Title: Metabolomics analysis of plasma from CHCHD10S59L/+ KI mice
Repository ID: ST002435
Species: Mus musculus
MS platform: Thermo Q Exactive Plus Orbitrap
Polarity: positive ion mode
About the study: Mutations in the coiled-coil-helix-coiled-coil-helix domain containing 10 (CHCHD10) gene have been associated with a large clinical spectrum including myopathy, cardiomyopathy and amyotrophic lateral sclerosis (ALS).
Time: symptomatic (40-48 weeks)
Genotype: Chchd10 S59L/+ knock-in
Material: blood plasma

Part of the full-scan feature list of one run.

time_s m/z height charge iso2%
180 407.201 9.1e5 1 -
180 284.161 6.0e5 - -
180 141.070 2.8e5 - -
181 83.061 1.7e6 - -
181 142.078 6.0e5 - -
181 225.050 4.3e5 - -
181 115.055 5.8e5 - -
182 388.255 1.7e6 1 -
182 226.100 7.2e5 - -
182 138.995 5.6e5 - -
182 151.031 2.0e6 - -
182 153.028 7.0e5 - -
182 117.070 4.3e5 - -
182 151.097 3.4e5 - -
182 207.039 7.1e5 - -
182 228.097 2.8e5 - -
182 209.073 1.2e6 1 35
182 179.044 1.1e6 1 -
182 111.045 3.9e5 - -
182 239.149 3.1e5 - -
183 116.062 4.3e5 - -
183 178.050 4.8e5 - -
183 192.139 2.6e5 - -
183 410.212 5.2e5 - -
183 327.192 2.9e5 - -
184 435.396 7.8e5 - -
184 202.108 7.5e5 - -
184 206.045 3.1e5 - -
184 115.054 8.6e5 - -
184 331.187 5.7e5 - -
184 361.159 5.3e5 - -
184 228.269 1.2e6 - -
184 575.505 6.7e5 - -
185 128.062 4.6e5 - -
185 661.915 2.9e5 - -
185 88.076 1.7e6 - -
185 546.337 2.9e5 - -
185 164.144 2.7e5 - -
185 136.022 2.6e5 - -
185 166.042 1.4e6 - -
185 213.160 5.3e5 - -
185 373.159 2.7e5 - -
185 116.062 7.2e5 - -
185 179.026 3.0e5 - -
186 104.071 4.6e5 - -
186 327.009 3.5e5 - -
186 434.191 3.5e5 - -
186 89.039 2.6e5 - -
186 106.087 2.0e6 - -
186 61.041 1.8e6 - -
186 430.141 4.6e5 - -
186 119.086 2.6e5 - -
186 111.081 2.7e5 - -
186 168.039 7.9e5 - -
186 156.102 4.3e5 - -
187 151.116 1.0e6 - -
187 116.062 8.8e5 - -
187 129.070 6.8e5 - -
187 237.811 4.9e5 - -
187 477.243 4.8e5 - -
187 180.102 3.9e5 - -
187 143.086 3.6e5 - -
187 180.066 2.1e6 - -
187 130.050 9.1e5 - -
187 167.044 5.0e5 - -
187 115.054 1.5e6 - -
187 86.061 1.3e6 - -
187 240.000 8.0e5 - -
187 429.185 7.1e5 - -
187 312.144 7.0e5 - -
187 348.146 5.6e5 - -
187 153.070 5.4e5 - -
187 137.096 5.3e5 - -
187 619.862 4.3e5 - -
188 189.047 2.0e6 - -
188 274.188 1.6e6 - -
188 165.028 9.0e5 - -
188 238.579 5.1e5 - -
188 99.000 3.6e5 - -
188 150.059 7.1e5 - -
188 237.092 6.2e5 - -
188 59.650 2.7e5 - -
188 165.047 1.6e6 - -
188 191.044 7.1e5 - -
188 155.126 6.7e5 - -
188 139.988 5.4e5 - -
188 59.277 3.1e5 - -
188 141.010 7.3e5 - -
188 434.191 4.3e5 - -
189 279.117 7.5e5 - -
189 67.055 4.3e5 - -
189 164.034 3.7e5 - -
189 123.100 3.3e5 - -
189 128.016 1.2e6 - -
189 197.129 1.2e6 - -
189 116.062 9.8e5 - -
189 321.144 8.7e5 - -
189 238.389 6.7e5 - -
189 336.147 6.4e5 - -
189 350.154 6.2e5 - -
189 389.154 5.4e5 - -
189 143.007 3.7e5 - -
189 104.071 3.1e5 - -
189 59.773 2.9e5 - -
189 129.070 6.9e5 - -
189 149.024 5.3e5 - -
189 141.959 2.9e5 - -
190 215.159 1.4e6 - -
190 415.170 8.0e5 - -
190 237.625 3.5e5 - -
190 72.045 3.5e5 - -
190 391.285 3.8e5 - -
190 200.973 3.4e5 - -
190 167.007 8.3e5 - -
190 128.062 1.0e6 - -
190 390.194 5.1e5 - -
190 348.146 4.1e5 - -
191 237.810 5.2e5 - -
191 59.774 4.7e5 - -
191 89.039 2.8e5 - -
191 151.031 1.1e6 - -
191 109.102 8.4e5 - -
191 129.070 5.4e5 - -
192 165.010 1.6e6 - -
192 231.134 9.1e5 - -
192 508.829 6.0e5 - -
192 143.086 4.1e5 - -
192 740.815 3.6e5 - -
192 321.154 3.2e5 - -
192 137.015 3.1e5 - -
193 115.054 1.1e6 - -
193 240.196 5.1e5 - -
193 488.823 3.6e5 - -
193 389.190 1.9e6 - -
193 391.206 5.1e5 - -
193 239.201 2.9e5 - -
193 86.061 6.0e5 - -
193 740.785 3.9e5 - -
193 477.243 3.7e5 - -
193 194.118 8.2e5 - -
193 237.092 4.5e5 - -
193 331.148 3.2e5 - -
194 304.120 8.0e5 - -
194 350.154 5.0e5 - -
194 111.092 3.7e5 - -
194 238.390 3.2e5 - -
194 153.028 3.0e5 - -
194 238.198 1.7e6 - -
194 237.998 5.7e5 - -
194 116.062 4.7e5 - -
194 361.159 4.2e5 - -
194 256.264 4.2e5 - -
194 167.044 3.0e5 - -
194 136.022 2.7e5 - -
195 363.175 3.7e5 - -
195 237.810 3.2e5 - -
195 661.915 2.9e5 - -
195 177.096 2.7e5 - -
195 236.940 2.7e5 - -
195 61.041 1.3e6 - -
195 74.097 1.5e6 - -
195 238.000 7.0e5 - -
195 307.128 1.1e6 - -
195 187.087 8.2e5 - -
195 491.820 3.4e5 - -
195 494.813 2.7e5 - -
196 83.061 1.5e6 - -
196 253.119 3.2e5 - -
196 405.186 4.9e5 - -
196 364.122 7.2e5 - -
196 254.095 5.9e5 - -
196 333.164 4.9e5 - -
196 242.076 4.8e5 - -
196 230.176 3.2e5 - -
197 200.238 3.8e5 - -
197 223.052 2.7e5 - -
197 347.143 2.0e6 1 -
197 227.176 5.7e5 - -
197 224.084 4.8e5 - -
197 144.081 4.5e5 - -
197 226.144 4.3e5 1 -
197 477.243 3.9e5 1 -
197 151.097 3.7e5 - -
198 429.185 6.7e5 - -
198 323.234 3.8e5 - -
199 191.107 3.0e5 - -
199 144.081 6.8e5 - -
200 256.074 6.3e5 - -
200 368.275 3.0e5 - -
201 174.076 1.0e6 1 -
202 120.066 2.7e5 - -
202 245.096 5.3e5 1 -
202 277.138 1.2e6 1 -
202 263.122 8.3e5 - -
202 189.103 2.8e5 - -
202 266.075 2.6e5 - -
203 367.271 1.6e6 - -
203 487.180 2.1e6 1 -
203 205.134 5.7e5 - -
203 83.061 1.4e6 - -
